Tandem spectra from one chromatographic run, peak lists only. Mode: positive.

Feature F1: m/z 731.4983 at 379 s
{175.0344, 12}
{184.0735, 55}
{186.0787, 6}
{295.1697, 10}
{296.0221, 6}
{319.9449, 6}
{337.1703, 6}
{342.7700, 6}
{414.0374, 7}
{517.6600, 7}
{529.4269, 6}
{561.2409, 8}
{563.0007, 9}
{587.5406, 6}
{591.3567, 6}
{627.9885, 5}
{636.4969, 6}
{685.4344, 17}
{685.8962, 8}
{686.3810, 11}
{686.4438, 94}
{687.3911, 11}
{687.4381, 100}
{687.6867, 6}
{688.4433, 23}
{689.4487, 9}
{691.8416, 6}
{729.4701, 9}

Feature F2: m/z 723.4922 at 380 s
{551.3303, 4}
{607.3887, 3}
{608.3936, 4}
{663.4531, 14}
{685.4357, 100}
{686.4397, 30}
{687.4350, 4}

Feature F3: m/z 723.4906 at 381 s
{361.2743, 5}
{495.2617, 4}
{551.3266, 5}
{607.3912, 8}
{663.4516, 12}
{664.4541, 5}
{685.4347, 100}
{686.4396, 31}
{687.4417, 6}

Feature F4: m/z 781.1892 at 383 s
{184.0732, 100}
{185.0787, 3}
{357.0712, 3}
{371.0932, 6}
{447.1154, 5}
{778.5258, 4}
{779.5736, 6}
{781.1838, 24}

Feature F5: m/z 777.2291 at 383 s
{116.1085, 6}
{184.0730, 100}
{185.0749, 10}
{223.0656, 8}
{240.0932, 5}
{267.0006, 6}
{281.0569, 9}
{284.8251, 5}
{297.0771, 6}
{299.0581, 12}
{341.0179, 7}
{355.0739, 19}
{356.0719, 16}
{357.0786, 8}
{359.0294, 9}
{371.1010, 38}
{429.0855, 9}
{430.0867, 8}
{430.3154, 5}
{431.0855, 7}
{445.1202, 7}
{447.1140, 9}
{503.1154, 10}
{573.4774, 5}
{635.5495, 6}
{636.5504, 7}
{773.5230, 12}
{774.5452, 7}

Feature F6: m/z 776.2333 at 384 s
{109.0206, 9}
{116.1054, 9}
{184.0742, 100}
{223.0645, 25}
{224.0706, 9}
{226.0490, 13}
{265.0200, 7}
{266.9982, 11}
{281.0481, 15}
{282.0496, 9}
{295.1156, 8}
{297.0866, 13}
{299.0587, 9}
{341.0282, 20}
{355.0701, 61}
{356.0682, 23}
{357.0614, 13}
{359.0227, 8}
{371.1030, 58}
{372.1083, 13}
{373.0960, 16}
{429.0897, 23}
{445.1255, 19}
{446.1178, 11}
{447.1207, 19}
{503.1028, 13}
{504.1100, 11}
{772.5345, 12}

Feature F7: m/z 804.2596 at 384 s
{124.9975, 13}
{184.0739, 100}
{185.0755, 14}
{206.8960, 8}
{324.8154, 7}
{359.0366, 6}
{369.3525, 7}
{400.7196, 6}
{444.9629, 7}
{464.9803, 6}
{467.1023, 7}
{468.6989, 6}
{469.8298, 7}
{538.3681, 6}
{540.1410, 7}
{576.4003, 6}
{599.2346, 6}
{618.2856, 7}
{619.4650, 45}
{620.4540, 7}
{683.4448, 6}
{690.4108, 8}
{743.4688, 8}
{744.4692, 14}
{755.0439, 11}
{800.4997, 6}
{801.6720, 10}
{802.5433, 55}

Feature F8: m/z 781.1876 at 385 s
{184.0732, 57}
{185.0797, 6}
{225.0585, 3}
{281.0572, 2}
{283.0515, 5}
{297.0862, 5}
{299.0679, 4}
{300.0583, 3}
{355.0700, 13}
{356.0686, 4}
{357.0688, 6}
{359.0214, 3}
{371.1009, 9}
{372.1046, 8}
{373.1023, 10}
{429.0868, 3}
{430.0884, 7}
{431.0894, 4}
{445.1214, 3}
{446.1179, 4}
{448.1172, 4}
{484.6636, 2}
{505.1042, 3}
{658.0021, 2}
{719.4561, 3}
{778.5210, 3}
{779.5317, 3}
{781.1845, 100}

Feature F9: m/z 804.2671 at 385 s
{158.9646, 7}
{179.0325, 7}
{179.1156, 9}
{181.9180, 7}
{184.0744, 100}
{184.8875, 6}
{185.0732, 11}
{188.9057, 6}
{264.0551, 7}
{284.8168, 9}
{421.9989, 7}
{449.0548, 8}
{467.1099, 8}
{469.3235, 7}
{541.1266, 7}
{559.5278, 7}
{568.4091, 6}
{569.4935, 6}
{593.2186, 6}
{600.4952, 7}
{619.4660, 19}
{620.4656, 8}
{686.4370, 14}
{698.5978, 9}
{742.6682, 8}
{743.4464, 16}
{765.3937, 9}
{802.5388, 35}

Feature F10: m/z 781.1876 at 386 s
{173.0304, 3}
{184.0735, 100}
{185.0746, 9}
{186.0794, 4}
{225.0621, 13}
{297.0917, 6}
{300.0583, 6}
{355.0754, 6}
{356.0795, 4}
{357.0683, 4}
{361.0281, 4}
{371.1009, 13}
{372.1021, 4}
{373.0953, 8}
{430.0870, 3}
{439.2016, 4}
{445.1127, 5}
{520.3281, 3}
{521.1492, 5}
{778.5480, 11}
{779.5375, 6}
{781.1863, 88}

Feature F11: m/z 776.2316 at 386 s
{164.0065, 10}
{184.0729, 100}
{206.8948, 8}
{223.0622, 16}
{225.0234, 11}
{225.0444, 17}
{281.0516, 29}
{285.0230, 9}
{297.0873, 14}
{299.0658, 29}
{341.0200, 16}
{355.0698, 60}
{356.0717, 24}
{357.0700, 9}
{359.0322, 20}
{371.0995, 69}
{372.1003, 10}
{373.1042, 16}
{429.0881, 36}
{439.2110, 9}
{445.1202, 31}
{446.1158, 10}
{447.1195, 9}
{467.7290, 9}
{546.0075, 11}
{595.4830, 21}
{772.5239, 16}
{774.5269, 12}

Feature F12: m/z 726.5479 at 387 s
{184.0715, 4}
{361.2763, 5}
{585.5219, 6}
{685.4345, 100}
{686.4402, 34}
{687.4454, 12}
{688.4442, 5}

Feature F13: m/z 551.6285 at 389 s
{140.9763, 10}
{188.0028, 7}
{204.9852, 8}
{220.9539, 8}
{254.2497, 13}
{264.2618, 8}
{284.8185, 6}
{285.9276, 9}
{296.2888, 11}
{296.9943, 13}
{341.1027, 8}
{354.7997, 10}
{356.3373, 6}
{361.0551, 16}
{381.2961, 11}
{383.0025, 9}
{431.7703, 8}
{437.9847, 9}
{468.9910, 8}
{509.1860, 11}
{511.2837, 7}
{529.4193, 8}
{549.1043, 9}
{549.3843, 12}
{551.6352, 100}

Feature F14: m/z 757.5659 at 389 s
{161.0194, 11}
{162.9076, 9}
{178.9806, 9}
{184.0749, 100}
{184.1327, 10}
{196.8596, 7}
{221.0555, 11}
{226.9561, 9}
{264.8678, 10}
{282.8182, 7}
{286.0384, 9}
{299.0636, 9}
{342.9571, 7}
{343.2228, 9}
{345.7722, 8}
{364.8578, 7}
{414.2495, 8}
{450.7552, 7}
{508.6101, 8}
{521.6482, 10}
{586.8701, 7}
{593.1666, 8}
{633.4443, 8}
{641.4746, 10}
{647.4449, 9}
{691.9880, 9}
{718.4985, 9}
{757.5665, 16}

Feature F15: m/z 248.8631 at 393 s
{80.9476, 25}
{113.0720, 7}
{124.0871, 100}
{125.0931, 15}
{136.9683, 6}
{149.0900, 13}
{165.1101, 9}
{182.8822, 8}
{205.0902, 9}
{207.0829, 8}
{207.1397, 9}
{219.0822, 5}
{247.1631, 16}

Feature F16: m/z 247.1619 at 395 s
{120.9694, 9}
{124.0592, 6}
{124.0867, 100}
{125.0903, 15}
{125.8756, 6}
{164.0874, 10}
{165.1122, 8}
{187.8757, 5}
{189.1652, 8}
{190.1183, 6}
{205.1437, 5}
{206.1456, 11}

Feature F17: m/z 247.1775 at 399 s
{80.9476, 24}
{85.0375, 4}
{107.9641, 4}
{124.0868, 100}
{125.0900, 12}
{148.0970, 5}
{185.8958, 4}
{189.1128, 4}
{191.0335, 6}
{206.1340, 3}
{206.8975, 4}
{235.8928, 5}

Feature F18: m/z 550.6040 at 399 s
{123.0511, 27}
{158.0014, 19}
{177.0119, 19}
{198.9664, 57}
{216.9173, 100}
{266.0613, 40}
{286.8156, 32}
{296.8598, 29}
{305.2142, 35}
{309.2086, 29}
{323.0297, 36}
{338.8275, 36}
{355.0728, 46}
{367.7814, 22}
{368.9219, 27}
{369.3605, 24}
{381.2971, 48}
{389.9832, 33}
{484.1166, 23}
{486.3923, 25}
{515.2768, 34}
{526.0231, 27}
{535.0490, 24}
{538.2204, 18}
{548.0168, 23}
{548.9967, 26}

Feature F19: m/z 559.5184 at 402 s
{163.1465, 10}
{169.0954, 8}
{202.9018, 7}
{223.8576, 8}
{279.0925, 9}
{285.8991, 9}
{286.8104, 4}
{294.7967, 5}
{310.8593, 5}
{319.1393, 6}
{324.7349, 7}
{331.1375, 5}
{342.7721, 30}
{384.8294, 7}
{388.8538, 10}
{426.3780, 5}
{435.8602, 8}
{500.3363, 4}
{504.4863, 5}
{514.1190, 5}
{515.8232, 5}
{556.4165, 8}
{557.5160, 9}
{559.5222, 100}

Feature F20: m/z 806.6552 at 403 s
{146.9835, 8}
{181.0829, 6}
{184.0725, 100}
{208.8955, 5}
{255.9592, 6}
{264.2731, 14}
{265.2581, 6}
{276.8038, 5}
{304.2115, 6}
{305.9362, 5}
{310.8809, 5}
{318.7740, 5}
{330.8783, 6}
{335.1485, 5}
{343.7657, 4}
{393.1275, 5}
{402.8179, 5}
{414.3170, 8}
{489.0927, 6}
{563.6113, 6}
{623.4779, 6}
{637.2043, 5}
{641.5067, 11}
{793.6542, 6}
{802.5258, 6}
{803.5504, 9}
{804.5473, 16}
{806.6437, 25}

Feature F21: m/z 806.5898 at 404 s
{138.9030, 5}
{184.0719, 100}
{210.9324, 7}
{232.8643, 4}
{241.1428, 5}
{283.1072, 5}
{284.7939, 5}
{284.8144, 5}
{302.9397, 5}
{313.8557, 5}
{316.9218, 4}
{340.7726, 4}
{352.7975, 5}
{396.0962, 6}
{398.7920, 5}
{482.6983, 7}
{565.0494, 5}
{598.8821, 6}
{612.9786, 5}
{630.6000, 4}
{672.5432, 4}
{719.5590, 4}
{745.4542, 5}
{745.4924, 9}
{802.5294, 19}
{803.5481, 7}
{804.5577, 13}
{804.9105, 5}

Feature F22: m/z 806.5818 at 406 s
{146.9817, 6}
{184.0732, 100}
{184.1218, 4}
{185.0766, 14}
{242.8500, 4}
{264.2643, 3}
{291.8785, 4}
{368.9555, 3}
{405.7529, 5}
{425.8176, 3}
{437.1693, 3}
{474.1150, 3}
{476.7174, 4}
{527.9637, 4}
{577.5914, 3}
{621.4674, 4}
{630.6207, 6}
{641.4561, 4}
{641.5212, 8}
{643.5266, 3}
{707.5040, 4}
{804.5353, 10}
{806.5770, 36}

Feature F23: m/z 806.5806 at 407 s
{133.9793, 6}
{158.9644, 6}
{184.0743, 100}
{185.0750, 6}
{268.0280, 5}
{306.8176, 7}
{314.8489, 7}
{342.9146, 5}
{377.9927, 6}
{426.7997, 8}
{521.3425, 6}
{587.0789, 6}
{609.6392, 8}
{617.0886, 7}
{620.4948, 6}
{630.6291, 9}
{640.5306, 6}
{643.5672, 7}
{727.9788, 6}
{745.4890, 6}
{746.4742, 5}
{749.5200, 7}
{759.4986, 6}
{802.5339, 7}
{802.5783, 7}
{804.5498, 18}
{804.7670, 6}
{806.5710, 79}

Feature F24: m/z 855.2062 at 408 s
{168.0519, 6}
{210.8875, 6}
{225.0597, 6}
{282.0518, 5}
{286.0071, 6}
{297.0868, 5}
{301.0576, 11}
{340.3535, 5}
{351.1709, 6}
{355.0701, 34}
{356.0765, 21}
{357.0664, 15}
{359.0591, 9}
{371.0887, 7}
{372.1057, 17}
{373.1071, 15}
{374.0968, 6}
{417.0460, 6}
{429.0876, 14}
{445.1151, 10}
{446.1142, 5}
{447.1136, 9}
{505.1108, 9}
{521.1400, 7}
{726.4265, 7}
{852.2348, 6}
{853.6992, 6}
{855.2002, 100}

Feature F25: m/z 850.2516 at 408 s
{184.8867, 10}
{221.0843, 10}
{223.0640, 18}
{224.0641, 15}
{281.0536, 14}
{297.0822, 27}
{298.0893, 10}
{355.0722, 100}
{355.3500, 13}
{356.0733, 18}
{357.0191, 10}
{357.0681, 44}
{358.0793, 10}
{359.0329, 18}
{359.7422, 9}
{371.0542, 10}
{371.1055, 65}
{372.0978, 23}
{373.1020, 18}
{374.0912, 22}
{379.9179, 12}
{400.7288, 10}
{429.0921, 38}
{430.0889, 10}
{445.1224, 49}
{450.1334, 11}
{463.1369, 12}
{519.1371, 10}

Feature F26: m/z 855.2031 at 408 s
{223.0664, 7}
{225.0619, 6}
{239.0946, 10}
{269.9982, 5}
{281.0513, 14}
{282.0463, 6}
{297.0707, 4}
{298.0892, 5}
{299.0610, 15}
{300.0676, 9}
{301.0586, 6}
{341.0209, 7}
{342.0168, 6}
{355.0719, 21}
{356.0691, 15}
{357.0692, 18}
{359.0809, 5}
{371.1016, 25}
{372.1007, 26}
{373.0973, 19}
{430.0857, 5}
{431.0870, 6}
{445.1123, 4}
{446.1215, 11}
{447.1264, 10}
{521.1417, 6}
{852.2546, 5}
{855.2050, 100}

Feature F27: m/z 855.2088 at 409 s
{266.9980, 16}
{281.0492, 9}
{285.0126, 8}
{299.0614, 14}
{300.0616, 10}
{301.0609, 16}
{341.0131, 14}
{355.0680, 24}
{356.0706, 28}
{357.0660, 28}
{358.0864, 7}
{359.0272, 8}
{361.0270, 10}
{371.1100, 17}
{372.0980, 18}
{373.0955, 18}
{417.0353, 8}
{429.0860, 10}
{430.0901, 19}
{446.1184, 11}
{447.1247, 10}
{505.0995, 11}
{520.1779, 7}
{851.5128, 7}
{852.2613, 14}
{853.6478, 8}
{853.6744, 8}
{855.2087, 100}

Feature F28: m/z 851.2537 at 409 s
{208.0278, 8}
{223.0639, 19}
{226.9508, 13}
{242.9408, 9}
{266.9981, 11}
{269.1236, 8}
{281.0572, 19}
{299.0598, 26}
{300.0526, 9}
{341.0242, 7}
{355.0732, 63}
{356.0702, 10}
{357.0662, 16}
{359.0332, 11}
{360.0360, 11}
{371.1012, 100}
{372.1010, 26}
{415.0359, 10}
{429.0844, 29}
{430.0847, 13}
{445.1173, 41}
{465.0788, 8}
{503.1008, 10}
{577.1320, 12}
{594.1558, 8}
{815.2053, 10}
{817.2280, 8}
{851.2514, 8}

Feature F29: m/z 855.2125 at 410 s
{181.0806, 8}
{197.9697, 7}
{223.0644, 13}
{267.0085, 8}
{286.0047, 10}
{355.0658, 41}
{356.0778, 10}
{357.0701, 10}
{358.0713, 10}
{371.0990, 28}
{372.1030, 13}
{373.0982, 8}
{374.1144, 7}
{391.1295, 7}
{415.0467, 11}
{430.0809, 8}
{445.1168, 8}
{446.1102, 11}
{447.1202, 12}
{458.8385, 9}
{468.7165, 7}
{518.2035, 7}
{523.7606, 9}
{688.9257, 8}
{690.8067, 8}
{729.5985, 10}
{851.6835, 8}
{855.2083, 100}

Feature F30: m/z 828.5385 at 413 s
{107.9695, 25}
{146.9862, 35}
{158.9632, 28}
{184.0716, 71}
{229.0072, 37}
{235.7861, 24}
{256.2580, 27}
{265.2165, 21}
{294.7619, 20}
{324.8533, 20}
{326.8398, 20}
{380.7250, 20}
{464.8333, 33}
{491.7540, 23}
{498.9169, 22}
{561.3387, 23}
{587.6552, 20}
{617.8179, 20}
{645.4630, 24}
{645.5057, 58}
{646.4788, 50}
{662.6764, 21}
{684.9762, 24}
{733.0128, 20}
{769.4799, 100}
{779.4940, 24}
{786.3193, 20}
{824.5122, 39}

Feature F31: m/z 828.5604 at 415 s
{115.0773, 10}
{123.0758, 10}
{146.9758, 8}
{184.0731, 13}
{184.8911, 8}
{190.9769, 10}
{195.1004, 9}
{208.8912, 9}
{248.8835, 8}
{311.8918, 10}
{329.8556, 10}
{375.8941, 8}
{458.9870, 12}
{477.1605, 8}
{496.9032, 8}
{504.7533, 8}
{508.4336, 8}
{543.9756, 8}
{643.2928, 9}
{645.4845, 43}
{646.4834, 19}
{656.9529, 8}
{762.9681, 8}
{769.4751, 21}
{789.4094, 9}
{824.6633, 12}
{826.7691, 8}
{828.5544, 100}

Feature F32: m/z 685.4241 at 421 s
{98.9201, 48}
{206.8921, 70}
{212.9183, 100}
{223.9827, 54}
{227.8827, 46}
{284.8174, 46}
{285.8093, 72}
{302.8259, 52}
{311.0088, 56}
{349.1181, 46}
{352.7989, 64}
{353.8092, 48}
{354.8174, 66}
{357.9687, 80}
{358.8082, 50}
{390.6939, 52}
{414.7177, 54}
{441.8122, 42}
{484.9378, 48}
{488.8550, 64}
{507.1602, 54}
{511.2933, 48}
{515.0206, 48}
{519.2493, 46}
{536.8201, 42}
{638.0026, 52}
{669.0195, 62}
{682.6264, 52}

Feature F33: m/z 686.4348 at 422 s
{140.0667, 80}
{175.0454, 67}
{182.8752, 61}
{184.8821, 65}
{184.9734, 61}
{190.9000, 71}
{198.9177, 73}
{231.0620, 47}
{300.7880, 51}
{322.8222, 45}
{325.0051, 73}
{341.9467, 67}
{342.7803, 53}
{343.2215, 47}
{346.0143, 51}
{346.8501, 61}
{358.7663, 80}
{370.8934, 75}
{429.1009, 57}
{472.4586, 57}
{517.4398, 61}
{519.2610, 80}
{577.3912, 59}
{638.0256, 59}
{644.9710, 47}
{650.4232, 73}
{683.3731, 65}
{684.4495, 100}

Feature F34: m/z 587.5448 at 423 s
{80.9466, 8}
{82.9456, 16}
{177.1651, 11}
{182.8657, 10}
{199.9803, 14}
{202.9711, 14}
{218.9195, 12}
{231.9311, 9}
{245.9993, 13}
{248.8571, 10}
{254.0554, 10}
{258.8898, 8}
{284.8079, 12}
{288.1292, 8}
{293.0758, 9}
{299.1488, 9}
{301.1411, 9}
{308.8358, 9}
{369.9091, 10}
{375.8040, 9}
{381.2939, 9}
{384.7560, 9}
{416.9758, 8}
{417.2586, 10}
{500.9127, 8}
{581.6580, 8}
{585.3554, 16}
{587.5521, 100}

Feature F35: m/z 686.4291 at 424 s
{90.9747, 7}
{175.0269, 10}
{184.0307, 14}
{190.9016, 9}
{208.8915, 8}
{211.9964, 8}
{224.0675, 9}
{270.8538, 8}
{288.8524, 8}
{294.9430, 12}
{298.9964, 10}
{323.1410, 9}
{327.8671, 11}
{334.8144, 7}
{346.8811, 7}
{352.9063, 10}
{390.9598, 8}
{392.7661, 6}
{519.2608, 7}
{532.9286, 8}
{542.0042, 7}
{583.5038, 9}
{624.9438, 8}
{647.4245, 9}
{649.3797, 7}
{682.4236, 7}
{683.4260, 7}
{686.4381, 100}

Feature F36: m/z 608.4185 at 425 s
{107.9658, 9}
{142.9381, 9}
{160.9753, 9}
{196.8705, 12}
{208.9105, 7}
{216.9203, 16}
{243.9516, 11}
{280.8001, 9}
{283.1534, 8}
{283.2657, 11}
{292.1010, 7}
{326.3243, 12}
{327.2187, 11}
{335.2081, 11}
{353.1946, 8}
{364.1909, 11}
{383.2931, 9}
{390.8726, 7}
{401.1463, 7}
{437.1819, 8}
{479.3041, 7}
{525.3555, 10}
{537.5301, 8}
{538.2355, 8}
{562.2381, 11}
{594.9983, 8}
{605.5228, 11}
{608.4211, 100}

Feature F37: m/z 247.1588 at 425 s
{80.9481, 31}
{124.0867, 100}
{125.0893, 26}
{148.0843, 4}
{165.1166, 6}
{206.1418, 13}
{230.1366, 6}

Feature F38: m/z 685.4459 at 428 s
{101.0734, 4}
{140.0637, 6}
{206.8965, 4}
{250.1865, 4}
{251.1389, 5}
{304.0163, 6}
{319.8416, 5}
{334.9796, 4}
{342.7796, 8}
{344.7679, 4}
{344.8677, 5}
{355.3466, 5}
{362.9289, 6}
{370.7943, 5}
{386.7654, 6}
{417.9506, 7}
{431.0884, 5}
{470.6738, 5}
{506.9561, 5}
{515.0503, 7}
{517.3971, 4}
{553.3431, 4}
{613.3535, 6}
{643.8801, 6}
{683.3879, 5}
{683.4579, 5}
{683.5036, 6}
{685.4356, 100}

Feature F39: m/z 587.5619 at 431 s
{80.9460, 43}
{89.0598, 31}
{138.9076, 38}
{156.9976, 48}
{159.9964, 38}
{216.9226, 100}
{226.9593, 36}
{239.1242, 56}
{248.8696, 39}
{253.9306, 43}
{254.8185, 30}
{258.8875, 44}
{289.0468, 41}
{292.9526, 45}
{301.0615, 36}
{310.1110, 36}
{327.3080, 33}
{353.8473, 45}
{359.2160, 29}
{368.9521, 30}
{386.7713, 29}
{391.0661, 45}
{402.7109, 31}
{518.9568, 45}
{520.2695, 41}
{545.0021, 50}
{584.2501, 60}
{585.4468, 40}

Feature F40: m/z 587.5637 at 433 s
{80.9478, 24}
{90.9744, 17}
{91.9801, 22}
{160.9127, 35}
{184.8909, 21}
{190.8992, 32}
{193.8726, 30}
{216.9233, 100}
{226.9605, 59}
{245.0899, 31}
{247.8574, 27}
{250.8443, 25}
{256.9092, 34}
{281.8977, 33}
{299.1405, 53}
{352.8043, 25}
{362.9729, 27}
{401.7386, 17}
{417.8103, 47}
{418.8347, 28}
{430.9217, 30}
{543.4721, 23}
{576.4355, 26}
{584.4760, 21}
{585.4359, 22}
{585.4971, 35}

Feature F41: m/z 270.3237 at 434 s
{82.9470, 69}
{116.9718, 100}
{254.2527, 33}
{268.2719, 64}

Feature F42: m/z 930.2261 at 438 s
{225.0497, 9}
{267.8757, 6}
{289.9825, 9}
{312.8580, 8}
{355.0638, 12}
{356.0676, 8}
{371.1072, 11}
{372.1063, 11}
{384.7310, 8}
{429.0953, 11}
{430.1061, 7}
{432.0987, 7}
{446.1212, 7}
{448.1175, 9}
{456.7323, 9}
{503.8851, 8}
{510.0473, 6}
{538.6730, 7}
{551.8286, 7}
{624.9879, 9}
{650.8704, 7}
{766.5774, 7}
{767.9763, 7}
{803.5846, 7}
{892.2319, 8}
{902.4177, 8}
{916.4252, 7}
{930.2183, 100}

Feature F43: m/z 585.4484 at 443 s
{80.9500, 9}
{82.9422, 10}
{129.9425, 8}
{184.8910, 10}
{190.9032, 10}
{226.9585, 10}
{231.0593, 16}
{248.9942, 14}
{283.2682, 8}
{296.9923, 10}
{298.2785, 12}
{311.2916, 16}
{340.9384, 15}
{352.9048, 14}
{474.0705, 9}
{496.1119, 8}
{514.7943, 8}
{516.9567, 10}
{520.2540, 8}
{528.1111, 9}
{529.3574, 10}
{541.4725, 13}
{563.9471, 10}
{585.4547, 100}

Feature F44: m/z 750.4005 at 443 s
{120.9676, 10}
{211.1122, 8}
{221.9782, 10}
{226.7703, 8}
{226.8753, 8}
{253.0825, 7}
{291.1323, 7}
{331.1444, 18}
{338.9141, 10}
{366.8297, 8}
{387.2137, 8}
{395.8454, 8}
{409.2376, 13}
{416.7785, 11}
{417.1705, 9}
{463.2795, 8}
{489.1766, 8}
{569.4606, 8}
{621.2377, 10}
{625.5105, 10}
{693.3503, 12}
{694.3579, 11}
{695.3433, 9}
{709.3829, 100}
{710.3837, 47}
{711.3867, 52}
{712.3762, 32}
{748.5298, 9}

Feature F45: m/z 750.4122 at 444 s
{140.0683, 10}
{140.9743, 11}
{184.0746, 14}
{243.1322, 11}
{282.8173, 8}
{284.9934, 9}
{351.7667, 9}
{360.2569, 12}
{361.2387, 10}
{414.8599, 9}
{462.1707, 9}
{463.1961, 7}
{467.0058, 9}
{483.8472, 9}
{579.6534, 9}
{615.4421, 13}
{627.6748, 9}
{693.3575, 11}
{709.3192, 16}
{709.3746, 100}
{710.3810, 73}
{711.2148, 11}
{711.3736, 23}
{712.3610, 11}
{712.3922, 9}
{713.3862, 10}
{747.6450, 10}
{748.5481, 9}

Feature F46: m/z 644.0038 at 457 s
{171.8667, 7}
{179.8762, 8}
{210.8405, 7}
{220.9031, 6}
{230.8942, 10}
{236.9310, 5}
{248.8927, 9}
{253.8709, 8}
{274.8216, 5}
{284.8867, 8}
{299.8589, 8}
{305.8991, 6}
{312.7924, 6}
{330.7443, 8}
{362.7035, 7}
{386.7425, 7}
{426.8003, 5}
{431.8099, 9}
{439.6901, 7}
{464.6974, 10}
{501.6015, 5}
{518.2119, 8}
{568.6572, 5}
{580.0659, 10}
{583.7259, 8}
{591.5651, 6}
{593.7310, 8}
{644.0048, 100}

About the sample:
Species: Homo sapiens
Acquired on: maXis
Preparation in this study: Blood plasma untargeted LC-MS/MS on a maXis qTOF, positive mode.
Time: 240 min after dosing
Material: blood plasma
Treatment: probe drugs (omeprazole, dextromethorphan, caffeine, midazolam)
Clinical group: after antibiotics
Method: LC-MS/MS positive mode maXis
Data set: INN - Drug Metabolism Blood
MassIVE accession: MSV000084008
